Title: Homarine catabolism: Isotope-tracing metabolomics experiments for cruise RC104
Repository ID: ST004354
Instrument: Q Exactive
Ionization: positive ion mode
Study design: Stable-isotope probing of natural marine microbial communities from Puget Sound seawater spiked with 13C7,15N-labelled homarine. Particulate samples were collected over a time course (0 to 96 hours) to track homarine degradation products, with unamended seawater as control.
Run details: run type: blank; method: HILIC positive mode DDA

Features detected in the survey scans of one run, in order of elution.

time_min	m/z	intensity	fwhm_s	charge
13.95	147.0076	1.0e4	47	-
13.95	63.0641	8.7e3	20	-
13.95	226.1798	8.6e3	54	-
13.95	361.9188	7.3e3	43	-
13.95	470.9374	7.1e3	22	-
13.95	165.0119	6.7e3	38	-
13.95	275.0905	6.2e3	41	-
13.95	244.9343	6.1e3	20	-
13.95	140.0816	5.4e3	44	-
13.97	512.8943	1.2e4	78	-
13.97	390.9391	1.1e4	144	-
13.97	518.8915	8.0e3	15	-
13.97	188.9231	8.0e3	25	-
13.97	354.9772	7.7e3	28	-
13.97	150.0266	7.6e3	47	-
13.97	315.0032	7.3e3	18	-
13.97	499.9507	6.7e3	20	-
13.97	122.9692	6.5e3	10	-
13.97	245.9684	6.2e3	11	-
14.00	307.9559	1.6e4	67	-
14.00	95.0859	8.5e3	54	-
14.00	169.0468	8.0e3	11	-
14.00	269.9736	6.5e3	11	-
14.00	455.9708	5.6e3	34	-
14.02	142.0478	1.6e4	17	-
14.02	295.9777	8.6e3	11	-
14.02	669.8649	7.0e3	13	-
14.02	353.9805	6.8e3	13	-
14.02	104.0371	6.7e3	15	-
14.02	184.0317	6.3e3	10	-
14.05	130.9327	2.6e4	95	-
14.05	153.0505	8.8e3	97	-
14.05	374.9616	8.8e3	23	-
14.05	426.9477	7.8e3	50	-
14.05	195.1223	6.0e3	11	-
14.05	559.9184	5.9e3	24	-
14.05	226.0339	5.7e3	9	-
14.05	362.9268	5.4e3	10	-
14.05	208.1694	5.4e3	24	-
14.07	663.8606	9.7e3	112	-
